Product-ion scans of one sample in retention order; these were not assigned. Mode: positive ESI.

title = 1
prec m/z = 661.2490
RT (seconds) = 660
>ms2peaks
659.370 : 16; 608.206 : 12; 573.812 : 15; 573.172 : 13; 545.369 : 14; 467.367 : 13;
439.321 : 15; 425.131 : 30; 425.109 : 23; 425.061 : 17; 365.124 : 24; 365.091 : 17;
351.118 : 78; 351.077 : 20; 347.192 : 13; 345.158 : 24; 343.081 : 12; 338.098 : 12;
337.104 : 59; 330.143 : 13; 321.236 : 17; 319.226 : 24; 305.052 : 12; 295.018 : 14;
293.121 : 13; 291.116 : 15; 278.102 : 16; 277.105 : 100; 258.154 : 13; 252.962 : 16;
177.113 : 19; 149.060 : 33; 129.070 : 16; 127.112 : 13; 123.080 : 19; 121.057 : 19

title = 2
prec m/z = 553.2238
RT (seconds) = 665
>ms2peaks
551.322 : 10; 550.629 : 12; 534.310 : 8; 493.429 : 8; 493.307 : 11; 431.292 : 8;
431.162 : 29; 429.200 : 8; 415.170 : 8; 373.263 : 10; 345.257 : 9; 338.107 : 12;
337.099 : 9; 334.141 : 10; 334.095 : 17; 333.092 : 100; 323.140 : 9; 321.243 : 9;
317.201 : 10; 285.009 : 15; 249.109 : 10; 239.046 : 8; 223.133 : 15; 179.862 : 8;
179.108 : 10; 175.145 : 8; 169.098 : 7; 151.066 : 10; 150.060 : 8; 149.064 : 9;
135.067 : 8; 125.024 : 8; 124.047 : 12; 121.099 : 8; 120.001 : 14; 105.035 : 18

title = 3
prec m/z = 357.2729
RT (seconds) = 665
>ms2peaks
286.130 : 18; 273.825 : 38; 239.190 : 18; 199.011 : 23; 176.963 : 23; 163.073 : 88;
149.057 : 100; 147.114 : 23; 123.118 : 35; 119.087 : 19; 110.107 : 24; 105.033 : 90

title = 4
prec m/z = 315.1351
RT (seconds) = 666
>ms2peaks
313.231 : 75; 269.214 : 8; 257.086 : 7; 227.138 : 6; 221.193 : 16; 195.135 : 6;
181.159 : 7; 172.159 : 5; 161.101 : 6; 155.105 : 6; 151.151 : 6; 150.066 : 6;
149.059 : 100; 145.101 : 10; 135.117 : 7; 109.100 : 5; 106.035 : 5; 105.033 : 37;
99.044 : 7; 95.042 : 12

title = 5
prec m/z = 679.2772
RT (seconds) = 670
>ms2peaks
366.138 : 17; 365.136 : 81; 338.108 : 18; 337.104 : 100

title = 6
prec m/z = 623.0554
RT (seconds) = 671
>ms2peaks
621.422 : 15; 559.019 : 4; 558.014 : 29; 541.007 : 11; 540.007 : 100; 478.988 : 4;
477.988 : 42; 475.994 : 19; 457.982 : 5; 455.990 : 12; 416.961 : 4; 415.973 : 19;
413.976 : 16; 393.974 : 22; 373.968 : 5; 365.139 : 10; 351.960 : 5; 331.953 : 12;
311.948 : 5; 289.941 : 5; 269.939 : 7; 125.988 : 5

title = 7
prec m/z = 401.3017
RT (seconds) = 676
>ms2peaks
163.074 : 100; 110.043 : 5; 109.099 : 4; 105.035 : 79

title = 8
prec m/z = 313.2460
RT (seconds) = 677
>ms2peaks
298.236 : 13; 233.179 : 12; 230.097 : 11; 214.124 : 12; 193.106 : 10; 171.117 : 12;
153.087 : 13; 150.062 : 14; 149.058 : 100; 127.073 : 10; 121.026 : 14; 105.033 : 54;
95.084 : 10

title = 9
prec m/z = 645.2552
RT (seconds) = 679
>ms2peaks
643.453 : 5; 524.197 : 7; 523.189 : 23; 447.328 : 4; 427.127 : 6; 426.123 : 8;
425.121 : 68; 395.266 : 18; 377.263 : 4; 368.153 : 4; 366.136 : 18; 365.135 : 100;
329.126 : 4; 278.108 : 4; 277.103 : 57; 229.057 : 5; 174.968 : 13

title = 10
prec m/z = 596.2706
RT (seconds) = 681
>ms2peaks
594.277 : 12; 593.298 : 15; 547.302 : 13; 539.300 : 6; 535.325 : 7; 533.312 : 7;
529.307 : 8; 473.280 : 8; 397.378 : 9; 366.140 : 12; 365.131 : 11; 322.205 : 7;
321.239 : 7; 319.224 : 21; 312.329 : 6; 281.142 : 9; 271.152 : 8; 265.194 : 6;
263.078 : 7; 253.219 : 6; 237.132 : 8; 223.145 : 6; 215.178 : 8; 193.089 : 10;
193.037 : 7; 175.144 : 6; 164.075 : 11; 163.076 : 61; 150.063 : 11; 149.060 : 100;
148.116 : 8; 147.118 : 8; 135.119 : 6; 133.088 : 10; 112.075 : 6; 105.035 : 12

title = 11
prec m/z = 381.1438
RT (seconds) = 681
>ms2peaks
379.258 : 40; 379.149 : 35; 337.223 : 56; 336.227 : 100; 323.215 : 26; 322.218 : 28;
320.238 : 20; 319.218 : 27; 303.245 : 21; 292.176 : 51; 291.170 : 57; 268.113 : 37;
261.107 : 47; 236.112 : 20; 234.114 : 61; 219.001 : 25; 202.985 : 20; 195.104 : 25;
183.080 : 31; 181.099 : 23; 156.136 : 18; 128.101 : 24; 127.094 : 25; 126.089 : 21;
112.076 : 35

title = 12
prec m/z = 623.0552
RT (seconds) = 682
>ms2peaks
559.020 : 7; 558.018 : 37; 541.046 : 4; 541.005 : 13; 540.007 : 100; 478.992 : 7;
477.989 : 42; 476.993 : 5; 475.995 : 24; 457.984 : 6; 455.986 : 20; 416.969 : 4;
415.972 : 17; 413.979 : 15; 395.967 : 7; 393.970 : 29; 373.968 : 8; 371.968 : 4;
370.954 : 4; 365.139 : 4; 353.951 : 4; 352.939 : 5; 351.962 : 19; 338.099 : 4;
333.955 : 7; 332.938 : 5; 331.951 : 12; 311.947 : 5; 291.941 : 7; 290.930 : 7;
289.946 : 8; 287.945 : 7; 274.933 : 6; 269.939 : 9; 267.943 : 4

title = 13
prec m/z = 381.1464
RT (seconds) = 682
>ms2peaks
379.238 : 13; 337.233 : 16; 337.190 : 15; 336.229 : 100; 321.234 : 18; 319.234 : 15;
318.224 : 16; 308.186 : 14; 303.248 : 17; 292.169 : 26; 291.175 : 48; 250.148 : 16;
237.134 : 17; 236.115 : 13; 235.136 : 14; 234.123 : 24; 233.078 : 18; 233.049 : 14;
209.081 : 14; 208.098 : 13; 195.082 : 19; 180.100 : 14; 178.139 : 13; 178.119 : 15;
178.081 : 26; 147.075 : 19; 147.041 : 15; 145.100 : 14; 141.049 : 14; 137.100 : 16;
137.053 : 12; 133.109 : 13; 126.090 : 19; 112.075 : 27; 108.075 : 17; 107.089 : 16

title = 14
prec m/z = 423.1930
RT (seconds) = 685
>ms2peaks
421.298 : 11; 421.250 : 11; 379.220 : 7; 373.885 : 6; 366.152 : 8; 365.163 : 8;
352.182 : 7; 333.256 : 9; 333.126 : 8; 326.046 : 7; 303.145 : 7; 302.140 : 12;
301.141 : 100; 295.142 : 6; 287.197 : 7; 251.035 : 6; 247.215 : 6; 238.107 : 6;
237.009 : 6; 235.106 : 6; 227.019 : 6; 223.106 : 7; 211.123 : 8; 172.013 : 7;
171.106 : 7; 167.074 : 13; 163.075 : 11; 160.197 : 7; 149.092 : 8; 146.999 : 6;
140.072 : 15; 138.053 : 8; 129.094 : 8; 121.023 : 7; 119.089 : 8; 109.100 : 11

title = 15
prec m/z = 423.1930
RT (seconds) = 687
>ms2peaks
421.256 : 9; 405.268 : 6; 376.178 : 5; 365.137 : 12; 335.211 : 5; 333.172 : 8;
331.215 : 6; 322.165 : 5; 305.226 : 6; 302.147 : 26; 301.140 : 100; 284.055 : 6;
278.133 : 5; 261.109 : 5; 251.157 : 7; 237.107 : 6; 234.108 : 5; 225.061 : 5;
208.985 : 5; 206.189 : 6; 193.132 : 7; 181.080 : 8; 180.102 : 6; 179.148 : 7;
179.108 : 5; 165.086 : 5; 163.071 : 6; 156.066 : 5; 152.992 : 7; 147.074 : 6;
145.097 : 6; 107.081 : 6

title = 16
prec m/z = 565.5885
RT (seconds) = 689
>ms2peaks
563.423 : 6; 563.393 : 6; 563.351 : 4; 562.383 : 6; 520.279 : 4; 511.321 : 5;
507.284 : 4; 487.344 : 4; 478.229 : 5; 477.210 : 4; 357.153 : 4; 351.148 : 8;
337.114 : 9; 327.339 : 18; 322.307 : 4; 319.217 : 7; 315.058 : 4; 311.317 : 15;
310.310 : 94; 300.319 : 4; 299.301 : 26; 283.282 : 9; 282.279 : 100; 281.293 : 6;
270.990 : 6; 264.262 : 10; 251.127 : 5; 247.064 : 6; 238.154 : 4; 191.069 : 8;
163.075 : 13; 137.141 : 5; 115.080 : 7; 105.033 : 8; 95.087 : 5

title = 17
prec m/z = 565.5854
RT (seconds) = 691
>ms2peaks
563.349 : 7; 544.526 : 4; 518.292 : 6; 518.256 : 4; 508.361 : 6; 493.175 : 5;
477.213 : 5; 445.250 : 5; 365.134 : 7; 335.115 : 5; 328.334 : 7; 327.395 : 4;
327.339 : 10; 324.324 : 5; 311.318 : 26; 310.311 : 73; 309.324 : 28; 300.302 : 6;
299.301 : 14; 297.192 : 5; 283.281 : 22; 282.277 : 100; 281.303 : 24; 279.147 : 5;
267.128 : 8; 259.177 : 5; 255.223 : 5; 241.224 : 6; 237.144 : 10; 175.146 : 7;
173.078 : 5; 165.017 : 4; 163.080 : 8; 147.117 : 6; 111.116 : 5; 101.062 : 7

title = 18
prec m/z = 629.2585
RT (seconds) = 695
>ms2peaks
627.330 : 7; 509.201 : 4; 508.203 : 9; 507.195 : 32; 411.130 : 7; 410.129 : 25;
409.125 : 70; 365.137 : 4; 355.075 : 6; 337.099 : 10; 287.087 : 9; 281.042 : 4;
263.110 : 4; 262.116 : 17; 261.108 : 100; 189.013 : 11; 163.077 : 5

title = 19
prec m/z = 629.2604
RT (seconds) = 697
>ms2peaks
508.194 : 9; 507.201 : 30; 410.128 : 14; 409.128 : 79; 287.090 : 6; 262.114 : 7;
261.110 : 100; 163.077 : 6

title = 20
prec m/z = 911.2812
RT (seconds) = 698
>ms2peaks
909.516 : 4; 909.420 : 4; 908.576 : 5; 907.516 : 5; 854.539 : 4; 848.505 : 5;
598.025 : 4; 556.001 : 10; 555.001 : 7; 554.009 : 100; 553.928 : 5; 327.219 : 4;
293.208 : 4; 209.078 : 4; 147.099 : 6; 103.075 : 14

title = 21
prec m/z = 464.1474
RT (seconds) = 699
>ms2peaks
356.069 : 6; 355.072 : 12; 303.017 : 8; 301.064 : 16; 300.064 : 34; 299.063 : 100;
299.020 : 4; 286.010 : 5; 285.011 : 14; 283.056 : 4; 283.029 : 12; 282.051 : 14;
281.051 : 18; 268.977 : 4; 266.998 : 6; 227.029 : 20; 226.043 : 21; 225.043 : 91;
224.064 : 10; 223.063 : 43; 211.027 : 4; 207.033 : 10; 169.043 : 4; 167.053 : 5;
149.046 : 9

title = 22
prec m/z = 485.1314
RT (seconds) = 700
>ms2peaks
483.359 : 22; 483.048 : 13; 482.471 : 10; 450.338 : 15; 449.362 : 13; 437.229 : 13;
367.165 : 12; 359.072 : 19; 349.205 : 11; 315.203 : 10; 304.079 : 12; 301.061 : 75;
300.068 : 13; 299.065 : 39; 298.272 : 10; 286.011 : 10; 284.022 : 13; 283.033 : 16;
282.041 : 10; 281.042 : 13; 269.135 : 15; 247.008 : 11; 241.140 : 10; 231.993 : 11;
229.024 : 14; 228.035 : 26; 227.041 : 85; 226.041 : 26; 225.043 : 100; 223.063 : 18;
211.013 : 11; 210.026 : 12; 173.130 : 11; 167.054 : 20; 115.038 : 10; 109.105 : 11

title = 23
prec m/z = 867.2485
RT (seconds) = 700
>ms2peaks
865.553 : 12; 865.487 : 16; 864.656 : 6; 864.476 : 9; 810.598 : 20; 808.527 : 6;
807.478 : 25; 747.461 : 9; 687.438 : 5; 686.096 : 8; 685.425 : 5; 642.053 : 8;
635.493 : 5; 605.303 : 5; 556.000 : 8; 554.996 : 9; 554.008 : 100; 553.911 : 5;
493.007 : 5; 433.353 : 6; 371.084 : 5; 362.165 : 5; 337.113 : 5; 289.230 : 6;
231.197 : 8; 230.988 : 7; 209.180 : 5; 189.147 : 5; 176.137 : 5; 175.133 : 11;
173.154 : 9; 169.098 : 5; 147.101 : 13; 103.077 : 10; 102.873 : 5; 101.100 : 6

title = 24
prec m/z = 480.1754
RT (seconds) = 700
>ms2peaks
433.226 : 4; 356.072 : 6; 355.068 : 15; 301.059 : 17; 300.062 : 27; 299.061 : 100;
297.078 : 7; 285.011 : 17; 281.048 : 19; 267.000 : 10; 227.022 : 16; 226.046 : 11;
225.043 : 89; 224.061 : 17; 223.063 : 72; 208.033 : 5; 207.034 : 6; 167.055 : 8;
150.049 : 5

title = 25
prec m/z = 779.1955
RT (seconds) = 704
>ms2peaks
777.536 : 99; 775.522 : 13; 758.503 : 11; 722.490 : 19; 721.448 : 48; 720.415 : 13;
719.432 : 31; 718.637 : 12; 662.434 : 20; 556.012 : 14; 554.007 : 100; 520.426 : 16;
495.266 : 12; 479.251 : 12; 415.041 : 11; 399.373 : 16; 385.164 : 11; 375.219 : 16;
371.172 : 18; 357.333 : 13; 337.104 : 40; 322.200 : 13; 277.221 : 12; 275.992 : 13;
275.181 : 11; 273.264 : 11; 272.966 : 15; 236.102 : 13; 225.046 : 11; 223.061 : 19;
215.177 : 19; 203.064 : 12; 194.081 : 12; 156.074 : 14; 133.087 : 26; 113.093 : 11

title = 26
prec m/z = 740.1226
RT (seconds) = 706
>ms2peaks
738.532 : 20; 738.463 : 26; 737.505 : 37; 737.328 : 15; 698.026 : 16; 680.492 : 14;
677.357 : 15; 567.212 : 17; 560.525 : 31; 554.006 : 14; 546.528 : 23; 530.529 : 16;
372.185 : 21; 365.130 : 21; 347.148 : 20; 337.102 : 18; 295.157 : 15; 281.273 : 25;
264.271 : 47; 262.253 : 68; 261.241 : 37; 260.233 : 50; 252.266 : 19; 250.250 : 14;
242.219 : 14; 242.139 : 100; 215.153 : 15; 209.079 : 22; 202.171 : 14; 155.068 : 14;
151.032 : 15; 137.094 : 15; 131.084 : 15; 111.119 : 23; 104.999 : 14; 96.089 : 14

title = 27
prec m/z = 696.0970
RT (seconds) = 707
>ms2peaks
694.487 : 60; 693.588 : 16; 693.466 : 68; 693.408 : 79; 639.247 : 15; 637.417 : 25;
636.408 : 38; 635.417 : 80; 634.406 : 19; 633.395 : 23; 579.335 : 17; 577.381 : 17;
576.404 : 28; 575.386 : 60; 518.484 : 28; 516.370 : 43; 515.369 : 19; 513.349 : 26;
483.299 : 17; 455.339 : 17; 382.191 : 21; 371.231 : 17; 365.147 : 25; 343.225 : 16;
338.110 : 15; 323.052 : 16; 262.248 : 49; 203.131 : 18; 199.115 : 18; 198.108 : 100;
191.113 : 15; 175.135 : 29; 171.073 : 20; 141.050 : 19; 111.037 : 41; 97.029 : 16

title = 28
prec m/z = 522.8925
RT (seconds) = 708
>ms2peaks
521.348 : 100; 520.326 : 15; 509.247 : 15; 506.348 : 16; 505.331 : 19; 503.312 : 14;
476.260 : 13; 463.339 : 36; 463.300 : 25; 460.299 : 16; 447.307 : 17; 432.244 : 15;
415.039 : 18; 410.158 : 14; 403.326 : 14; 401.300 : 13; 389.252 : 22; 333.170 : 13;
331.219 : 17; 316.692 : 15; 315.194 : 14; 270.211 : 15; 265.086 : 14; 264.272 : 23;
252.268 : 17; 239.178 : 15; 233.078 : 23; 215.128 : 19; 197.110 : 14; 197.080 : 18;
191.146 : 17; 175.146 : 13; 158.960 : 13; 121.103 : 17; 117.090 : 79; 115.074 : 16

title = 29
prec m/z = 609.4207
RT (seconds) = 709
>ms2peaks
607.452 : 38; 607.378 : 83; 606.435 : 35; 606.382 : 20; 564.221 : 15; 551.341 : 16;
550.377 : 15; 549.381 : 100; 548.360 : 25; 547.357 : 58; 491.354 : 18; 490.349 : 25;
489.358 : 48; 487.354 : 36; 429.326 : 15; 427.361 : 38; 427.267 : 15; 419.312 : 15;
365.123 : 18; 355.079 : 16; 332.323 : 15; 327.335 : 14; 310.300 : 26; 294.208 : 17;
283.262 : 51; 282.277 : 17; 209.119 : 16; 194.089 : 14; 191.024 : 16; 161.131 : 20;
146.104 : 14; 139.114 : 19; 135.116 : 18; 122.105 : 15; 109.046 : 19; 107.084 : 18

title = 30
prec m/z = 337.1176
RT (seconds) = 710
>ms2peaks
335.244 : 52; 335.213 : 77; 292.111 : 57; 291.167 : 53; 254.105 : 52; 247.006 : 100;
237.118 : 62; 229.009 : 50; 212.059 : 47; 193.125 : 48; 179.140 : 57; 175.118 : 53;
164.103 : 49; 154.083 : 64

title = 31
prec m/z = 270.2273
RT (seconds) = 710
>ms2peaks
256.154 : 6; 253.191 : 7; 237.183 : 8; 230.133 : 8; 226.144 : 40; 225.156 : 100;
214.141 : 5; 208.153 : 7; 208.127 : 5; 207.151 : 13; 203.133 : 6; 196.168 : 7;
183.108 : 7; 182.112 : 6; 181.103 : 7; 177.161 : 6; 172.116 : 7; 169.105 : 15;
169.083 : 11; 168.103 : 37; 167.118 : 11; 164.149 : 5; 148.090 : 7; 140.129 : 9;
140.108 : 23; 136.118 : 8; 127.090 : 7; 126.090 : 16; 124.086 : 6; 123.080 : 8;
119.086 : 5; 111.049 : 10; 103.124 : 6; 98.059 : 22; 95.083 : 12

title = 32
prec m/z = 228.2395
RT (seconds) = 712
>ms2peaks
213.057 : 100; 181.138 : 74; 168.143 : 80; 147.040 : 78; 121.108 : 84; 120.078 : 71;
102.090 : 89

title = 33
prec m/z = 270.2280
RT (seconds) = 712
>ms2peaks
227.112 : 4; 226.143 : 20; 225.161 : 100; 224.136 : 6; 219.109 : 6; 211.113 : 6;
187.080 : 4; 181.083 : 4; 175.114 : 5; 168.101 : 38; 167.122 : 12; 167.071 : 6;
163.077 : 4; 149.133 : 5; 145.105 : 5; 141.087 : 5; 140.105 : 21; 126.090 : 7;
109.063 : 7; 99.043 : 4

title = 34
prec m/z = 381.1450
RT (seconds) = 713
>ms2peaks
343.202 : 12; 337.233 : 39; 336.228 : 100; 319.306 : 18; 308.199 : 16; 292.178 : 26;
291.173 : 66; 282.225 : 13; 279.165 : 37; 273.164 : 16; 263.145 : 20; 261.118 : 17;
250.087 : 72; 237.130 : 15; 236.129 : 52; 234.114 : 91; 233.078 : 24; 232.074 : 87;
231.177 : 14; 225.154 : 21; 208.094 : 13; 207.119 : 14; 206.112 : 24; 205.088 : 12;
189.071 : 13; 182.094 : 14; 180.097 : 13; 178.086 : 25; 167.066 : 16; 154.094 : 15;
152.107 : 16; 149.057 : 13; 126.090 : 20; 119.089 : 17; 109.104 : 14; 97.025 : 12

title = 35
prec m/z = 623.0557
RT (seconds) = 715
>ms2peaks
621.417 : 6; 621.360 : 8; 619.440 : 5; 602.022 : 5; 559.024 : 7; 558.020 : 26;
541.003 : 9; 540.007 : 100; 478.992 : 5; 477.991 : 40; 475.994 : 24; 457.984 : 6;
455.985 : 25; 415.974 : 9; 414.964 : 5; 413.978 : 28; 411.982 : 5; 395.963 : 7;
393.967 : 33; 373.960 : 8; 353.947 : 5; 351.968 : 9; 337.106 : 7; 334.940 : 4;
332.938 : 5; 331.955 : 18; 329.960 : 6; 311.950 : 4; 290.926 : 7; 289.945 : 7;
287.945 : 4; 270.983 : 5; 269.939 : 6; 248.915 : 4; 204.973 : 5

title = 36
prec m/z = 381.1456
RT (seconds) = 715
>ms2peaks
349.160 : 11; 343.219 : 14; 337.240 : 18; 336.228 : 91; 336.155 : 11; 321.257 : 13;
309.180 : 12; 295.197 : 21; 292.170 : 17; 291.173 : 100; 290.167 : 11; 279.175 : 27;
263.169 : 19; 263.141 : 13; 251.128 : 14; 250.085 : 14; 234.115 : 17; 233.091 : 24;
232.078 : 61; 225.951 : 12; 225.160 : 19; 225.008 : 12; 217.131 : 12; 207.130 : 13;
206.120 : 16; 205.080 : 25; 197.102 : 13; 195.117 : 13; 182.119 : 18; 180.104 : 20;
178.088 : 23; 169.085 : 12; 147.045 : 11; 126.091 : 33; 121.103 : 25; 105.031 : 14

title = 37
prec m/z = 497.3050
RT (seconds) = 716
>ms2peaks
495.545 : 61; 495.340 : 59; 495.279 : 41; 469.200 : 38; 457.206 : 45; 453.281 : 54;
452.278 : 46; 451.308 : 52; 451.260 : 65; 433.242 : 40; 416.189 : 36; 399.192 : 44;
337.101 : 45; 323.140 : 69; 299.790 : 40; 285.126 : 37; 255.021 : 37; 254.136 : 71;
236.126 : 65; 235.100 : 58; 234.129 : 50; 227.018 : 100; 203.119 : 37; 190.136 : 39;
184.077 : 37; 181.125 : 47; 179.029 : 37; 175.113 : 43; 162.128 : 50; 147.113 : 37;
138.105 : 37; 137.133 : 37; 135.122 : 46; 133.085 : 52; 131.068 : 38; 124.108 : 53

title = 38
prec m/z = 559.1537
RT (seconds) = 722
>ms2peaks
557.390 : 15; 376.081 : 13; 375.076 : 11; 373.097 : 30; 361.034 : 17; 359.062 : 17;
358.063 : 46; 357.067 : 83; 356.069 : 64; 355.073 : 31; 305.021 : 20; 304.022 : 20;
303.019 : 20; 302.055 : 19; 301.060 : 100; 300.062 : 41; 299.063 : 67; 288.008 : 23;
287.009 : 42; 286.015 : 23; 285.010 : 37; 284.037 : 20; 283.048 : 27; 270.974 : 16;
269.000 : 12; 268.976 : 11; 267.992 : 12; 266.997 : 11; 227.043 : 50; 226.055 : 41;
226.044 : 32; 225.044 : 75; 224.065 : 68; 223.067 : 45; 211.008 : 12; 167.052 : 10

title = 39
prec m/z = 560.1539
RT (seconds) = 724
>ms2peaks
558.365 : 28; 517.263 : 26; 501.361 : 19; 375.087 : 19; 359.063 : 41; 358.067 : 82;
357.066 : 98; 356.069 : 52; 341.041 : 26; 306.280 : 18; 304.178 : 19; 302.059 : 100;
301.063 : 59; 300.073 : 38; 300.054 : 20; 299.060 : 40; 289.012 : 18; 288.000 : 38;
287.013 : 37; 286.002 : 20; 285.007 : 33; 284.057 : 30; 283.043 : 31; 268.994 : 28;
253.144 : 20; 237.064 : 22; 229.047 : 19; 228.038 : 47; 227.041 : 79; 226.071 : 41;
226.042 : 67; 225.061 : 71; 224.066 : 82; 223.063 : 31; 203.129 : 18; 151.151 : 20

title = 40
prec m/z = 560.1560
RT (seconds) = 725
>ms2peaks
557.434 : 100; 542.446 : 25; 539.027 : 26; 537.085 : 29; 516.378 : 31; 445.366 : 26;
423.308 : 32; 413.263 : 27; 370.242 : 36; 358.089 : 42; 357.066 : 50; 337.102 : 26;
329.171 : 28; 319.246 : 27; 313.104 : 31; 306.289 : 29; 287.196 : 36; 284.083 : 26;
283.129 : 36; 269.975 : 28; 268.971 : 38; 255.171 : 26; 251.121 : 25; 251.095 : 31;
245.152 : 31; 239.117 : 33; 234.132 : 32; 227.039 : 33; 196.066 : 29; 195.055 : 36;
181.095 : 30; 179.066 : 47; 171.070 : 37; 131.055 : 31; 113.062 : 29; 99.079 : 35

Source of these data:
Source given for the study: Colostethus panamansis
Acquired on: maXis
Sample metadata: extract: ethyl acetate; medium: R2A broth; setting: ventral skin
Data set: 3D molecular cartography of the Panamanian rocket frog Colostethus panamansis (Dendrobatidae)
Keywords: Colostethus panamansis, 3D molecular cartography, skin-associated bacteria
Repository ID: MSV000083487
